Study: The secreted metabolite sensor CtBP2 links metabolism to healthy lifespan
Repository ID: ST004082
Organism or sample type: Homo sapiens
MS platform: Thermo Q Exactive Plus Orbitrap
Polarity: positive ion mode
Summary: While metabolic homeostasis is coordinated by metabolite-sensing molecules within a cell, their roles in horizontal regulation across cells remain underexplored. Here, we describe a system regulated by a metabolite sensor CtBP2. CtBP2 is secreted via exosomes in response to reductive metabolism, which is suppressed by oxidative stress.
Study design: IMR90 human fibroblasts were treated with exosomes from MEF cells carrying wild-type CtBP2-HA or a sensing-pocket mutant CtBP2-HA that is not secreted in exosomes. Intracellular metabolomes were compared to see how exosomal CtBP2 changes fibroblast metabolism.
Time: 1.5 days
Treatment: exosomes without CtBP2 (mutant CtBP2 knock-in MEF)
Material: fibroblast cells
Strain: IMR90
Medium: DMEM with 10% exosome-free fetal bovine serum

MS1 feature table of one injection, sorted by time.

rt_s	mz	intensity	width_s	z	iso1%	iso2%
1085	223.040	7.7e4	3	-	-	-
1085	183.100	6.2e4	3	-	-	-
1085	183.069	5.9e4	3	-	-	-
1085	183.352	5.6e4	20	-	-	-
1085	301.586	1.9e4	5	-	-	-
1085	350.858	1.3e4	7	-	-	-
1086	183.059	9.1e4	3	-	-	-
1086	61.027	6.2e4	9	-	-	-
1086	183.065	5.2e4	3	2	37	-
1086	147.058	4.8e4	4	-	-	-
1086	96.936	3.2e4	13	-	-	-
1086	188.807	9.7e4	3	-	-	-
1086	183.098	6.7e4	6	-	-	-
1086	183.071	4.9e4	3	-	-	-
1086	129.050	1.9e4	15	-	-	-
1087	365.183	1.4e5	9	1	20	-
1087	103.039	5.9e4	3	-	-	-
1087	177.623	1.1e5	2	-	-	-
1087	349.919	1.0e5	2	-	-	-
1087	73.028	5.6e4	8	-	-	-
1087	291.180	5.1e4	2	-	-	-
1088	365.084	1.4e5	4	-	-	-
1088	81.033	1.2e5	5	-	-	-
1088	67.566	3.0e4	12	-	-	-
1088	129.052	2.0e4	5	-	-	-
1088	165.051	1.5e4	3	-	-	-
1088	365.242	1.3e5	3	-	-	-
1088	73.028	9.2e4	7	-	-	-
1088	91.290	6.6e4	5	-	-	-
1088	456.125	5.6e4	3	-	-	-
1088	243.118	4.8e4	4	-	-	-
1089	388.149	9.8e4	6	-	-	-
1089	103.039	4.4e4	4	-	-	-
1089	527.217	3.1e4	3	-	-	-
1089	243.107	1.2e5	7	-	-	-
1089	220.081	7.9e4	2	-	-	-
1089	280.057	7.8e4	3	-	-	-
1089	147.059	6.5e4	11	1	16	-
1089	87.080	4.9e4	73	-	-	-
1090	345.138	6.0e4	6	-	-	-
